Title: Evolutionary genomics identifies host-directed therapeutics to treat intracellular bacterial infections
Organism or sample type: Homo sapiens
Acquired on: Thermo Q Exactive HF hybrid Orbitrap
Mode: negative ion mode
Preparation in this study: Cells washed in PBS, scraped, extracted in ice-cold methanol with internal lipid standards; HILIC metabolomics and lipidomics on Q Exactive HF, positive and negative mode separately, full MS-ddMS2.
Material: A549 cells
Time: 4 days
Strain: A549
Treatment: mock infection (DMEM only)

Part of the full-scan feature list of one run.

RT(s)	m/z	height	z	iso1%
360	563.5164	2.0e5	-	-
360	792.5802	7.5e5	1	36
360	1254.0361	6.3e5	1	64
360	824.4207	3.8e5	-	-
360	1508.1060	2.6e5	1	89
360	866.5918	2.4e5	-	-
360	339.3265	2.3e5	-	-
360	800.5592	7.2e5	-	-
360	460.3469	7.1e5	1	39
360	638.3329	5.4e5	1	33
360	1476.1005	4.4e5	1	90
360	838.4352	3.8e5	1	46
360	572.4327	3.1e5	1	54
360	706.3402	2.4e5	-	-
360	1537.1326	2.3e5	-	-
361	876.6140	4.2e5	1	65
361	280.2363	2.1e5	-	-
361	901.6199	2.4e5	-	-
361	862.5981	2.4e5	-	-
361	402.0062	1.8e5	-	-
362	812.5827	1.5e6	1	43
362	784.3523	7.1e5	1	49
362	1466.0610	2.2e5	1	115
362	1502.1175	1.4e6	1	92
362	798.3678	8.7e5	1	43
362	1442.0600	3.3e5	1	98
362	1512.1307	3.2e5	-	-
362	809.5832	2.2e5	-	-
362	786.6112	2.0e5	-	-
363	798.5292	2.8e5	-	-
363	840.4148	2.4e5	-	-
363	810.4052	2.1e5	-	-
363	416.0222	2.0e5	-	-
363	689.5371	2.0e5	-	-
363	854.4301	1.9e5	-	-
363	917.6146	1.5e6	1	56
363	1434.0549	1.1e6	1	104
363	1528.1314	8.3e5	1	68
363	605.5277	4.5e5	-	-
363	781.3530	3.2e5	-	-
363	703.5521	3.1e5	-	-
364	853.6136	9.1e5	-	-
364	591.5730	3.3e5	-	-
364	796.3883	2.0e5	-	-
364	622.5426	1.6e6	1	48
364	738.5377	6.7e5	-	-
364	802.5617	3.5e5	-	-
364	562.5210	3.4e5	-	-
364	507.3787	3.4e5	-	-
364	1560.1314	2.0e5	1	123
364	1469.0770	1.9e5	-	-
365	608.5271	1.1e6	1	39
365	1460.0728	5.6e5	1	85
365	1135.7198	2.9e5	-	-
365	637.4690	2.5e5	-	-
365	610.4776	2.2e5	-	-
365	606.5307	2.2e5	-	-
365	1249.8154	2.1e5	-	-
365	819.6381	1.9e5	-	-
365	337.3115	1.8e5	-	-
365	563.3419	1.3e6	1	56
365	623.4883	1.1e6	1	35
365	1552.1303	9.3e5	1	114
365	768.3580	8.6e5	1	46
365	1578.1494	4.6e5	1	90
365	765.3584	3.9e5	-	-
365	580.5330	3.9e5	-	-
365	606.4724	2.7e5	-	-
365	782.3726	1.0e6	1	41
365	720.3349	6.4e5	-	-
365	766.1759	3.3e5	-	-
365	681.5672	2.2e5	-	-
366	1492.0766	3.8e5	1	102
366	1527.1234	2.4e5	-	-
366	359.1538	1.8e5	-	-
366	759.5689	5.6e5	1	51
366	772.5221	3.3e5	-	-
366	767.1425	2.6e5	3	172
367	766.9267	6.2e5	1	45
367	848.5426	3.5e5	1	61
367	766.1363	3.2e5	-	-
367	721.3399	3.0e5	-	-
367	742.9075	2.0e5	-	-
367	465.3261	2.0e5	-	-
367	1518.0907	1.9e5	-	-
367	507.3750	4.9e5	-	-
367	1540.1372	3.7e5	1	79
367	672.4155	2.0e5	-	-
368	1563.1582	2.5e5	-	-
368	526.4480	1.9e5	-	-
368	878.6304	7.3e5	1	42
368	1488.1026	5.2e5	-	-
369	609.4692	5.0e5	-	-
369	1539.1548	3.3e5	-	-
369	250.1447	1.9e5	-	-
369	864.6144	3.0e5	1	74
369	1562.1514	2.1e5	-	-
369	604.4595	1.7e6	1	41
369	1486.1157	1.3e6	1	84
369	1514.1396	2.8e5	-	-
370	529.4627	6.5e5	1	40
370	728.5602	3.9e5	1	58
370	471.3845	2.6e5	-	-
370	418.3258	2.1e5	-	-
370	943.6282	3.2e5	1	54
370	535.5211	3.2e5	-	-
370	706.3411	2.4e5	-	-
370	1536.1354	2.0e5	-	-
370	235.1211	1.9e5	-	-
371	598.5173	1.2e6	1	35
371	785.5832	1.2e6	1	53
371	1462.1226	7.8e5	1	84
371	811.5989	5.1e5	1	52
371	1523.1833	4.4e5	-	-
371	880.6458	3.4e5	-	-
371	571.4979	2.9e5	-	-
371	1436.1068	2.7e5	1	80
371	837.6129	2.6e5	-	-
371	872.2625	2.5e5	-	-
371	1282.0677	2.5e5	-	-
371	619.5541	2.0e5	-	-
371	601.5170	1.1e6	1	37
371	704.5608	6.1e5	1	66
371	637.4697	4.2e5	1	43
371	894.6247	3.7e5	1	70
371	763.5883	2.7e5	-	-
371	1508.1613	2.3e5	-	-
371	704.5256	2.2e5	-	-
371	1534.1840	2.1e5	-	-
371	1484.1640	2.0e5	-	-
372	1482.9055	3.7e5	1	74
372	635.4901	3.3e5	-	-
372	812.3835	3.3e5	-	-
372	1498.1776	3.2e5	1	85
372	770.9608	2.8e5	2	95
372	295.2277	2.2e5	-	-
372	538.5208	9.8e5	1	46
372	652.5140	4.8e5	-	-
372	1548.1898	2.8e5	1	80
372	909.5815	2.4e5	-	-
373	1264.0574	7.5e5	1	72
373	649.5078	7.3e5	-	-
373	781.6074	6.4e5	-	-
373	713.5333	4.0e5	1	37
373	826.3998	3.8e5	-	-
373	574.4981	3.4e5	-	-
373	1519.1096	3.0e5	-	-
373	1510.1792	2.8e5	1	102
373	623.4536	2.7e5	-	-
373	833.6124	1.5e6	1	28
373	1444.1138	9.8e5	1	110
373	1524.1955	5.8e5	1	87
373	762.5455	5.4e5	1	48
373	1279.8259	5.3e5	1	65
373	622.5425	4.2e5	-	-
373	724.8799	3.3e5	1	54
373	796.3889	2.8e5	-	-
373	1500.0789	2.5e5	1	131
373	1056.8049	2.2e5	1	96
373	1518.1095	1.9e5	-	-
373	838.5980	1.2e6	1	66
373	1450.0656	7.7e5	1	101
373	1468.0734	6.9e5	1	71
373	1521.1472	5.2e5	-	-
373	1494.1295	4.8e5	1	118
373	1535.1822	1.8e5	-	-
374	800.5612	3.7e5	1	63
374	730.3975	2.5e5	-	-
374	810.4033	2.3e5	-	-
374	283.2558	1.9e5	-	-
374	712.5301	8.6e5	-	-
374	806.5334	2.1e5	-	-
375	1520.1386	4.4e5	-	-
375	1476.0813	3.3e5	1	96
375	553.5039	1.9e5	-	-
375	858.6238	1.7e6	1	45
375	1488.1360	6.7e5	1	109
375	566.5162	6.6e5	1	37
375	549.5008	2.2e5	-	-
375	1575.2106	1.9e5	-	-
375	577.4153	1.8e5	-	-
376	592.4674	6.4e5	-	-
376	730.5768	1.1e6	1	48
376	588.4642	5.2e5	1	42
376	552.5006	4.5e5	-	-
376	632.4918	1.9e5	-	-
377	1550.2115	1.3e6	1	99
377	1536.2004	8.1e5	1	86
377	882.6235	7.3e5	-	-
377	591.4641	1.4e6	-	-
377	1496.1429	8.8e5	1	93
377	794.3736	2.1e5	1	42
377	1135.7624	2.7e5	2	155
377	807.5869	1.8e5	1	57
378	896.6408	1.2e6	1	48
378	596.5253	6.4e5	1	44
378	886.6183	2.5e5	1	58
378	1492.9264	2.1e5	1	73
378	674.5141	1.5e6	1	45
378	1576.2252	5.8e5	1	81
